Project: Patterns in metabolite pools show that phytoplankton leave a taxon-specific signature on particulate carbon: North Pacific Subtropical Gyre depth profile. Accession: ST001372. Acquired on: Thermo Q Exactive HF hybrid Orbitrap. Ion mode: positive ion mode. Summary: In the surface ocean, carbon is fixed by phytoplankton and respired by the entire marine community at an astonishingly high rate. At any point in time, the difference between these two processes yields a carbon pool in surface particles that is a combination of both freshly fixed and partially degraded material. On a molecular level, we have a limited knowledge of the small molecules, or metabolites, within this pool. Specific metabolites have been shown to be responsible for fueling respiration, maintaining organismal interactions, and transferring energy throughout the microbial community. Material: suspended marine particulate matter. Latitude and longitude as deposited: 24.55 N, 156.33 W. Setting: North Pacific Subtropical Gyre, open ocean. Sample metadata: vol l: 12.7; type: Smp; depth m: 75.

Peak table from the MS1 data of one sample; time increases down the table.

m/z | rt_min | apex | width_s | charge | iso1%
156.991 | 4.96 | 1.9e5 | 17 | - | -
141.984 | 4.96 | 4.2e4 | 4 | - | -
313.155 | 4.99 | 8.1e4 | 3 | - | -
260.165 | 4.99 | 3.3e4 | 3 | - | -
111.541 | 5.00 | 7.1e4 | 2 | - | -
216.096 | 5.00 | 6.9e4 | 14 | - | -
401.179 | 5.00 | 5.8e4 | 2 | - | -
185.024 | 5.00 | 4.2e4 | 2 | - | -
151.092 | 5.01 | 3.1e5 | 2 | 1 | 9
195.123 | 5.01 | 2.5e5 | 3 | 1 | 8
141.047 | 5.01 | 2.3e5 | 2 | 1 | 15
113.024 | 5.01 | 1.8e5 | 2 | - | -
123.056 | 5.01 | 1.3e5 | 2 | - | -
560.329 | 5.01 | 1.0e5 | 3 | 1 | 24
124.040 | 5.01 | 9.7e4 | 2 | - | -
177.055 | 5.01 | 8.9e4 | 4 | - | -
145.050 | 5.01 | 8.9e4 | 2 | - | -
188.564 | 5.01 | 8.1e4 | 39 | - | -
150.085 | 5.01 | 7.3e4 | 7 | - | -
130.087 | 5.01 | 6.3e4 | 2 | - | -
187.133 | 5.01 | 6.3e4 | 3 | - | -
115.039 | 5.01 | 6.2e4 | 2 | - | -
123.097 | 5.01 | 5.5e4 | 2 | - | -
98.061 | 5.01 | 4.7e4 | 2 | - | -
151.112 | 5.01 | 4.5e4 | 4 | - | -
168.066 | 5.01 | 3.6e4 | 2 | - | -
112.076 | 5.01 | 3.6e4 | 2 | - | -
183.989 | 5.01 | 3.5e4 | 9 | - | -
133.101 | 5.01 | 3.4e4 | 4 | - | -
224.012 | 5.01 | 3.2e4 | 4 | - | -
199.988 | 5.01 | 4.1e5 | 99 | 1 | 6
537.253 | 5.01 | 2.1e5 | 3 | 1 | 28
113.060 | 5.01 | 1.7e5 | 2 | - | -
109.029 | 5.01 | 1.6e5 | 2 | - | -
515.271 | 5.01 | 1.5e5 | 3 | 1 | 23
197.154 | 5.01 | 1.5e5 | 17 | 1 | 11
99.045 | 5.01 | 1.3e5 | 2 | - | -
110.061 | 5.01 | 1.2e5 | 2 | - | -
129.055 | 5.01 | 1.2e5 | 2 | - | -
126.055 | 5.01 | 9.1e4 | 2 | - | -
96.045 | 5.01 | 8.4e4 | 2 | - | -
141.055 | 5.01 | 5.4e4 | 3 | - | -
125.060 | 5.01 | 4.6e4 | 2 | - | -
128.071 | 5.01 | 4.1e4 | 2 | - | -
368.161 | 5.01 | 3.3e4 | 3 | - | -
391.227 | 5.02 | 4.8e4 | 3 | 2 | 55
141.984 | 5.03 | 3.5e4 | 4 | - | -
111.021 | 5.03 | 4.0e5 | 6 | - | -
99.014 | 5.03 | 4.9e4 | 2 | - | -
223.138 | 5.05 | 4.1e4 | 4 | - | -
268.086 | 5.06 | 3.9e4 | 4 | - | -
284.058 | 5.06 | 3.7e4 | 4 | - | -
331.210 | 5.06 | 3.9e4 | 7 | - | -
309.228 | 5.07 | 6.0e4 | 7 | - | -
155.060 | 5.07 | 5.4e4 | 4 | - | -
376.197 | 5.07 | 3.8e4 | 3 | - | -
191.164 | 5.09 | 4.0e4 | 3 | - | -
443.192 | 5.09 | 3.7e4 | 11 | - | -
489.936 | 5.11 | 4.8e4 | 3 | 3 | 72
245.139 | 5.12 | 1.1e5 | 3 | - | -
227.128 | 5.12 | 5.8e4 | 3 | - | -
332.171 | 5.12 | 4.1e4 | 3 | - | -
285.131 | 5.12 | 3.8e4 | 2 | - | -
195.082 | 5.12 | 8.7e4 | 5 | - | -
497.204 | 5.14 | 4.0e4 | 2 | - | -
480.601 | 5.16 | 7.3e4 | 3 | 3 | 68
318.182 | 5.16 | 5.0e4 | 3 | - | -
366.176 | 5.16 | 4.7e4 | 3 | - | -
505.227 | 5.16 | 4.4e4 | 3 | - | -
371.132 | 5.17 | 7.6e4 | 3 | - | -
233.175 | 5.17 | 3.3e4 | 6 | - | -
216.096 | 5.18 | 5.2e4 | 23 | - | -
255.157 | 5.18 | 4.4e4 | 6 | - | -
166.103 | 5.18 | 3.6e4 | 3 | - | -
199.988 | 5.19 | 3.8e5 | 2 | - | -
111.021 | 5.21 | 2.1e5 | 10 | - | -
111.021 | 5.25 | 2.1e5 | 2 | - | -
156.991 | 5.26 | 9.5e4 | 2 | - | -
448.717 | 5.26 | 5.2e4 | 3 | 2 | 39
184.133 | 5.29 | 4.9e4 | 3 | - | -
433.249 | 5.30 | 3.6e4 | 3 | - | -
202.144 | 5.30 | 3.5e4 | 4 | - | -
156.991 | 5.31 | 1.1e5 | 23 | - | -
464.250 | 5.31 | 8.8e4 | 8 | 1 | 23
535.240 | 5.31 | 5.0e4 | 9 | 1 | 28
656.350 | 5.31 | 4.0e4 | 3 | 2 | 60
436.219 | 5.31 | 3.4e4 | 8 | - | -
401.181 | 5.32 | 9.3e4 | 8 | - | -
494.261 | 5.32 | 4.2e4 | 7 | - | -
480.281 | 5.32 | 3.8e4 | 9 | 1 | 28
472.276 | 5.32 | 3.5e4 | 3 | - | -
150.085 | 5.32 | 9.8e4 | 3 | - | -
195.123 | 5.32 | 7.4e4 | 2 | - | -
233.079 | 5.34 | 3.0e5 | 3 | 1 | 10
149.060 | 5.34 | 3.0e5 | 3 | 1 | 9
211.097 | 5.34 | 6.6e4 | 3 | - | -
105.034 | 5.34 | 3.9e4 | 4 | - | -
598.308 | 5.34 | 3.3e4 | 9 | - | -
217.105 | 5.34 | 9.1e4 | 4 | - | -
509.275 | 5.35 | 5.3e4 | 2 | 2 | 59
111.021 | 5.36 | 2.2e5 | 4 | - | -
199.988 | 5.38 | 4.0e5 | 5 | 1 | 5
215.176 | 5.38 | 4.5e4 | 4 | - | -
172.170 | 5.39 | 1.6e5 | 4 | 1 | 12
151.092 | 5.40 | 1.5e5 | 4 | 1 | 9
127.039 | 5.42 | 3.8e5 | 2 | 1 | 5
111.021 | 5.42 | 2.1e5 | 3 | - | -
111.044 | 5.42 | 5.9e4 | 5 | - | -
589.281 | 5.43 | 4.5e4 | 2 | 2 | 60
199.988 | 5.44 | 4.0e5 | 3 | - | -
281.175 | 5.44 | 4.6e4 | 3 | - | -
363.228 | 5.46 | 2.0e5 | 2 | 1 | 20
199.988 | 5.46 | 3.9e5 | 2 | - | -
213.146 | 5.46 | 8.6e4 | 4 | - | -
191.164 | 5.46 | 4.7e4 | 4 | - | -
146.060 | 5.46 | 4.2e4 | 4 | - | -
141.047 | 5.47 | 1.5e5 | 2 | 1 | 7
127.051 | 5.47 | 1.0e5 | 7 | - | -
567.752 | 5.47 | 6.4e4 | 2 | 2 | 59
195.123 | 5.48 | 1.2e5 | 19 | 1 | 8
473.200 | 5.48 | 3.4e4 | 4 | - | -
111.021 | 5.50 | 2.0e5 | 2 | - | -
136.022 | 5.50 | 9.7e4 | 32 | - | -
663.868 | 5.50 | 6.9e4 | 3 | 2 | 76
199.988 | 5.51 | 4.0e5 | 7 | - | -
406.244 | 5.52 | 4.0e4 | 3 | - | -
524.271 | 5.52 | 4.3e4 | 9 | - | -
111.021 | 5.53 | 2.0e5 | 4 | - | -
552.303 | 5.54 | 9.8e4 | 9 | 1 | 28
489.234 | 5.54 | 7.9e4 | 9 | 1 | 31
529.267 | 5.54 | 3.6e4 | 3 | - | -
400.241 | 5.54 | 3.4e4 | 3 | 3 | 59
540.303 | 5.56 | 9.5e4 | 7 | 1 | 24
477.234 | 5.56 | 5.2e4 | 8 | 1 | 31
199.170 | 5.57 | 2.0e5 | 4 | 1 | 12
239.162 | 5.57 | 3.3e4 | 3 | - | -
521.807 | 5.58 | 5.6e4 | 3 | 2 | 62
111.021 | 5.58 | 2.5e5 | 2 | - | -
216.096 | 5.58 | 6.0e4 | 20 | - | -
339.158 | 5.59 | 5.4e4 | 3 | - | -
435.261 | 5.60 | 3.5e4 | 3 | - | -
199.988 | 5.60 | 3.9e5 | 2 | - | -
296.141 | 5.60 | 5.6e4 | 2 | 1 | 22
415.158 | 5.61 | 8.9e4 | 2 | - | -
410.203 | 5.61 | 6.4e4 | 3 | - | -
656.350 | 5.61 | 5.9e4 | 3 | 2 | 71
342.191 | 5.62 | 4.3e4 | 3 | - | -
111.021 | 5.64 | 2.2e5 | 5 | - | -
249.095 | 5.64 | 1.0e5 | 3 | - | -
243.088 | 5.65 | 9.2e4 | 2 | - | -
612.324 | 5.65 | 3.9e4 | 9 | 1 | 30
231.171 | 5.67 | 4.0e5 | 3 | 1 | 11
453.344 | 5.67 | 8.9e4 | 3 | 1 | 28
538.287 | 5.67 | 3.8e4 | 10 | - | -
109.029 | 5.68 | 5.4e4 | 3 | - | -
549.255 | 5.68 | 4.2e4 | 10 | - | -
315.178 | 5.68 | 4.2e4 | 5 | - | -
293.196 | 5.68 | 4.0e4 | 6 | - | -
137.065 | 5.68 | 3.2e4 | 4 | - | -
141.047 | 5.69 | 1.5e5 | 4 | - | -
156.991 | 5.69 | 1.0e5 | 3 | - | -
690.681 | 5.69 | 3.2e4 | 2 | 3 | 175
415.158 | 5.70 | 1.1e5 | 3 | 1 | 17
410.203 | 5.70 | 8.8e4 | 3 | 1 | 20
199.988 | 5.71 | 4.2e5 | 2 | - | -
111.044 | 5.71 | 1.8e5 | 2 | - | -
195.123 | 5.71 | 1.3e5 | 5 | - | -
113.024 | 5.71 | 1.2e5 | 2 | - | -
143.034 | 5.71 | 9.2e4 | 3 | - | -
110.061 | 5.71 | 6.1e4 | 3 | - | -
96.045 | 5.71 | 5.9e4 | 3 | - | -
126.055 | 5.71 | 5.5e4 | 3 | - | -
145.050 | 5.71 | 4.9e4 | 3 | - | -
129.055 | 5.71 | 4.8e4 | 3 | - | -
115.039 | 5.71 | 4.3e4 | 3 | - | -
613.275 | 5.72 | 4.7e4 | 2 | 3 | 65
591.265 | 5.72 | 3.7e4 | 9 | - | -
111.021 | 5.72 | 2.4e5 | 6 | - | -
199.988 | 5.74 | 3.7e5 | 2 | - | -
352.197 | 5.74 | 1.6e5 | 2 | 1 | 16
357.152 | 5.74 | 8.5e4 | 3 | - | -
400.187 | 5.76 | 5.9e4 | 2 | - | -
256.264 | 5.78 | 4.0e4 | 4 | - | -
151.035 | 5.79 | 3.1e5 | 2 | 1 | 12
139.988 | 5.79 | 2.4e5 | 2 | - | -
141.051 | 5.79 | 1.3e5 | 2 | - | -
180.073 | 5.79 | 1.3e5 | 2 | - | -
158.986 | 5.79 | 1.2e5 | 2 | - | -
125.038 | 5.79 | 1.1e5 | 2 | - | -
98.014 | 5.79 | 1.0e5 | 2 | - | -
124.041 | 5.79 | 8.2e4 | 2 | - | -
195.123 | 5.79 | 7.3e4 | 4 | - | -
141.984 | 5.79 | 7.1e4 | 2 | - | -
184.986 | 5.79 | 6.1e4 | 2 | - | -
166.065 | 5.79 | 6.0e4 | 2 | - | -
111.522 | 5.79 | 5.8e4 | 2 | - | -
192.062 | 5.79 | 4.7e4 | 2 | - | -
165.068 | 5.79 | 4.6e4 | 2 | - | -
113.017 | 5.79 | 4.5e4 | 2 | - | -
182.033 | 5.79 | 4.5e4 | 2 | - | -
99.513 | 5.79 | 4.2e4 | 2 | - | -
404.740 | 5.79 | 4.1e4 | 2 | 2 | 56
90.508 | 5.79 | 4.1e4 | 3 | - | -
183.989 | 5.79 | 3.8e4 | 6 | - | -
99.014 | 5.79 | 3.7e4 | 7 | - | -
195.550 | 5.79 | 3.5e4 | 2 | - | -
262.050 | 5.79 | 3.2e4 | 2 | - | -
171.993 | 5.80 | 5.0e5 | 188 | - | -
156.991 | 5.80 | 3.4e5 | 2 | - | -
112.018 | 5.80 | 2.7e5 | 2 | - | -
131.534 | 5.80 | 1.3e5 | 2 | - | -
487.219 | 5.80 | 1.2e5 | 3 | 1 | 31
111.985 | 5.80 | 6.0e4 | 139 | - | -
115.964 | 5.80 | 5.9e4 | 2 | - | -
132.531 | 5.80 | 5.1e4 | 2 | - | -
299.110 | 5.80 | 4.9e4 | 3 | - | -
322.186 | 5.80 | 4.1e4 | 3 | - | -
95.044 | 5.80 | 3.8e4 | 2 | - | -
478.266 | 5.80 | 3.4e4 | 13 | - | -
220.133 | 5.81 | 7.7e4 | 3 | 1 | 14
141.047 | 5.82 | 1.9e5 | 2 | 1 | 9
127.051 | 5.82 | 1.4e5 | 3 | - | -
479.179 | 5.82 | 1.0e5 | 2 | 1 | 23
109.029 | 5.82 | 5.0e4 | 2 | - | -
494.297 | 5.82 | 4.7e4 | 9 | 1 | 27
240.150 | 5.82 | 3.7e4 | 4 | - | -
129.055 | 5.82 | 3.2e4 | 2 | - | -
200.147 | 5.82 | 4.5e5 | 34 | - | -
195.123 | 5.82 | 1.0e5 | 4 | - | -
199.988 | 5.83 | 4.1e5 | 2 | - | -
189.055 | 5.84 | 5.7e4 | 4 | - | -
588.267 | 5.85 | 5.8e4 | 3 | 1 | 29
199.133 | 5.86 | 6.9e4 | 4 | - | -
181.123 | 5.86 | 6.8e4 | 4 | - | -
353.160 | 5.86 | 5.5e4 | 4 | 1 | 20
221.115 | 5.86 | 5.4e4 | 3 | - | -
416.228 | 5.86 | 5.0e4 | 4 | - | -
244.191 | 5.86 | 4.7e4 | 3 | - | -
163.112 | 5.86 | 4.6e4 | 22 | - | -
207.143 | 5.86 | 4.1e4 | 3 | - | -
199.988 | 5.89 | 4.1e5 | 6 | - | -
396.166 | 5.89 | 5.1e4 | 5 | 1 | 21
111.021 | 5.91 | 2.6e5 | 12 | - | -
384.192 | 5.91 | 4.3e4 | 2 | - | -
228.132 | 5.91 | 3.3e4 | 3 | - | -
714.346 | 5.92 | 3.6e4 | 2 | 1 | 36
442.259 | 5.94 | 4.7e4 | 3 | - | -
127.039 | 5.94 | 4.5e5 | 2 | - | -
195.123 | 5.94 | 1.4e5 | 5 | 1 | 10
197.154 | 5.94 | 8.6e4 | 4 | - | -
110.060 | 5.94 | 5.7e4 | 2 | - | -
232.097 | 5.95 | 6.1e4 | 3 | - | -
453.344 | 5.95 | 5.1e4 | 3 | - | -
199.988 | 5.96 | 3.9e5 | 2 | - | -
209.081 | 5.96 | 1.4e5 | 4 | 1 | 11
195.123 | 5.96 | 1.0e5 | 4 | - | -
350.196 | 5.96 | 7.7e4 | 3 | - | -
552.302 | 5.96 | 5.5e4 | 9 | 1 | 44
322.165 | 5.96 | 3.8e4 | 3 | - | -
185.558 | 5.96 | 3.5e4 | 3 | - | -
305.139 | 5.96 | 3.3e4 | 3 | - | -
489.234 | 5.97 | 4.1e4 | 10 | - | -
240.139 | 5.97 | 3.9e4 | 61 | - | -
514.287 | 5.98 | 4.6e5 | 3 | 1 | 26
519.242 | 5.98 | 2.3e5 | 3 | 1 | 21
497.260 | 5.98 | 1.5e5 | 3 | 1 | 25
542.318 | 5.99 | 8.2e4 | 3 | 1 | 25
216.096 | 5.99 | 6.2e4 | 13 | - | -
201.150 | 5.99 | 5.9e4 | 65 | - | -
278.142 | 5.99 | 5.2e4 | 2 | - | -
111.044 | 6.00 | 4.6e5 | 2 | - | -
199.988 | 6.00 | 3.9e5 | 3 | 1 | 6
109.029 | 6.00 | 9.6e4 | 2 | - | -
113.024 | 6.00 | 8.6e4 | 2 | - | -
558.809 | 6.00 | 4.5e4 | 2 | 2 | 54
129.055 | 6.00 | 3.9e4 | 1 | - | -
629.846 | 6.00 | 3.3e4 | 2 | 2 | 52
220.133 | 6.01 | 1.2e5 | 3 | 1 | 12
199.170 | 6.02 | 1.2e5 | 3 | 1 | 15
277.107 | 6.02 | 7.0e4 | 3 | 1 | 17
195.123 | 6.04 | 1.1e5 | 8 | - | -
183.989 | 6.04 | 3.4e4 | 18 | - | -
610.344 | 6.04 | 4.9e4 | 8 | 1 | 27
199.988 | 6.05 | 4.0e5 | 4 | 1 | 6
531.244 | 6.05 | 4.6e4 | 8 | - | -
594.313 | 6.06 | 4.9e4 | 8 | 1 | 28
320.171 | 6.10 | 6.0e4 | 3 | - | -
325.126 | 6.10 | 5.0e4 | 3 | - | -
682.366 | 6.10 | 3.5e4 | 9 | 1 | 37
619.297 | 6.10 | 3.6e4 | 10 | 1 | 40
216.096 | 6.13 | 5.5e4 | 19 | - | -
156.991 | 6.14 | 1.0e5 | 4 | - | -
670.366 | 6.14 | 9.0e4 | 8 | 1 | 39
607.297 | 6.14 | 5.9e4 | 9 | 1 | 34
647.290 | 6.14 | 3.7e4 | 9 | 1 | 37
625.308 | 6.14 | 3.6e4 | 7 | - | -
397.189 | 6.15 | 7.7e4 | 2 | 1 | 23
111.021 | 6.15 | 2.3e5 | 5 | - | -
156.991 | 6.16 | 1.0e5 | 3 | - | -
349.265 | 6.17 | 3.2e4 | 3 | 2 | 28
288.217 | 6.17 | 6.8e4 | 4 | 1 | 18
144.138 | 6.20 | 1.2e5 | 4 | - | -
111.021 | 6.21 | 2.3e5 | 3 | - | -
397.147 | 6.21 | 4.2e4 | 3 | - | -
236.165 | 6.21 | 6.8e4 | 4 | 1 | 19
445.207 | 6.21 | 3.5e4 | 4 | - | -
156.991 | 6.22 | 1.1e5 | 2 | - | -
508.276 | 6.22 | 5.4e4 | 10 | 1 | 30
141.047 | 6.24 | 2.4e5 | 2 | 1 | 10
143.040 | 6.24 | 1.6e5 | 278 | - | -
195.123 | 6.24 | 1.2e5 | 6 | - | -
156.991 | 6.24 | 1.1e5 | 2 | - | -
111.044 | 6.24 | 7.3e4 | 2 | - | -
137.065 | 6.24 | 4.0e4 | 2 | - | -
283.718 | 6.28 | 2.8e5 | 2 | 2 | 31
566.429 | 6.28 | 2.4e5 | 3 | 1 | 30
167.994 | 6.28 | 8.9e4 | 3 | - | -
588.410 | 6.28 | 8.0e4 | 3 | 1 | 32
572.437 | 6.28 | 5.6e4 | 3 | - | -
611.487 | 6.28 | 5.0e4 | 3 | - | -
141.047 | 6.29 | 4.8e5 | 2 | - | -
129.055 | 6.29 | 3.3e5 | 2 | - | -
126.055 | 6.29 | 2.9e5 | 2 | - | -
115.039 | 6.29 | 2.8e5 | 2 | - | -
168.066 | 6.29 | 2.3e5 | 2 | - | -
99.045 | 6.29 | 2.1e5 | 2 | - | -
145.050 | 6.29 | 2.0e5 | 2 | - | -
110.060 | 6.29 | 1.9e5 | 2 | - | -
195.123 | 6.29 | 1.8e5 | 5 | 1 | 8
113.060 | 6.29 | 1.6e5 | 2 | - | -
123.056 | 6.29 | 1.3e5 | 2 | - | -
130.087 | 6.29 | 1.2e5 | 2 | - | -
96.045 | 6.29 | 1.2e5 | 2 | - | -
141.055 | 6.29 | 8.9e4 | 2 | - | -
98.061 | 6.29 | 8.6e4 | 2 | - | -
183.989 | 6.29 | 8.4e4 | 5 | - | -
218.157 | 6.29 | 7.9e4 | 65 | - | -
128.071 | 6.29 | 7.9e4 | 2 | - | -
186.076 | 6.29 | 7.1e4 | 3 | - | -
124.040 | 6.29 | 7.0e4 | 3 | - | -
156.066 | 6.29 | 7.0e4 | 3 | - | -
112.076 | 6.29 | 6.4e4 | 2 | - | -
154.086 | 6.29 | 6.4e4 | 3 | - | -
153.055 | 6.29 | 6.2e4 | 2 | - | -
114.055 | 6.29 | 6.2e4 | 2 | - | -
125.071 | 6.29 | 5.7e4 | 2 | - | -
177.055 | 6.29 | 4.3e4 | 2 | - | -
113.035 | 6.29 | 4.2e4 | 2 | - | -
125.060 | 6.29 | 4.1e4 | 2 | - | -
97.029 | 6.29 | 4.0e4 | 3 | - | -
138.055 | 6.29 | 3.8e4 | 3 | - | -
155.070 | 6.29 | 3.7e4 | 2 | - | -
142.086 | 6.29 | 3.7e4 | 1 | - | -
201.146 | 6.29 | 3.5e4 | 57 | - | -
361.197 | 6.30 | 3.4e4 | 3 | - | -
111.021 | 6.31 | 2.6e5 | 7 | - | -
209.154 | 6.33 | 3.9e4 | 7 | - | -
199.988 | 6.35 | 3.6e5 | 2 | 1 | 6
198.149 | 6.35 | 1.9e5 | 3 | 1 | 12
156.991 | 6.35 | 1.1e5 | 5 | - | -
296.141 | 6.35 | 5.9e4 | 3 | - | -
261.218 | 6.35 | 3.8e4 | 3 | - | -
170.154 | 6.35 | 3.3e4 | 3 | - | -
561.292 | 6.36 | 3.9e4 | 9 | 1 | 36
624.360 | 6.37 | 7.6e4 | 10 | - | -
622.344 | 6.38 | 5.4e4 | 8 | 1 | 31
536.308 | 6.38 | 4.3e4 | 9 | 1 | 27
195.123 | 6.39 | 9.7e4 | 3 | - | -
216.095 | 6.39 | 6.4e4 | 14 | - | -
189.060 | 6.39 | 4.1e4 | 18 | - | -
183.989 | 6.39 | 3.9e4 | 4 | - | -
412.305 | 6.39 | 3.8e4 | 3 | 2 | 51
111.021 | 6.39 | 2.4e5 | 3 | - | -
176.554 | 6.40 | 4.1e4 | 47 | - | -
559.276 | 6.41 | 3.8e4 | 8 | 1 | 35
188.564 | 6.41 | 1.1e5 | 92 | - | -
496.181 | 6.42 | 3.3e4 | 3 | - | -
111.044 | 6.42 | 5.0e5 | 2 | - | -
113.024 | 6.42 | 1.7e5 | 2 | - | -
109.029 | 6.42 | 1.6e5 | 2 | - | -
141.047 | 6.42 | 1.6e5 | 2 | - | -
96.045 | 6.42 | 9.2e4 | 2 | - | -
110.060 | 6.42 | 8.8e4 | 2 | - | -
99.045 | 6.42 | 8.0e4 | 2 | - | -
126.055 | 6.42 | 7.5e4 | 2 | - | -
115.039 | 6.42 | 6.8e4 | 2 | - | -
145.050 | 6.42 | 6.3e4 | 2 | - | -
112.076 | 6.42 | 3.6e4 | 2 | - | -
199.988 | 6.43 | 3.8e5 | 6 | - | -
170.118 | 6.43 | 1.3e5 | 3 | 1 | 10
238.142 | 6.43 | 9.4e4 | 3 | - | -
520.220 | 6.47 | 6.2e4 | 3 | 1 | 29
302.142 | 6.47 | 5.7e4 | 3 | - | -
156.991 | 6.47 | 1.1e5 | 17 | - | -
203.121 | 6.47 | 3.7e4 | 3 | - | -
149.096 | 6.47 | 3.6e4 | 4 | - | -
177.091 | 6.48 | 4.0e4 | 3 | - | -
153.128 | 6.50 | 3.8e4 | 5 | - | -
111.044 | 6.51 | 3.2e5 | 1 | - | -
195.123 | 6.51 | 2.6e5 | 8 | - | -
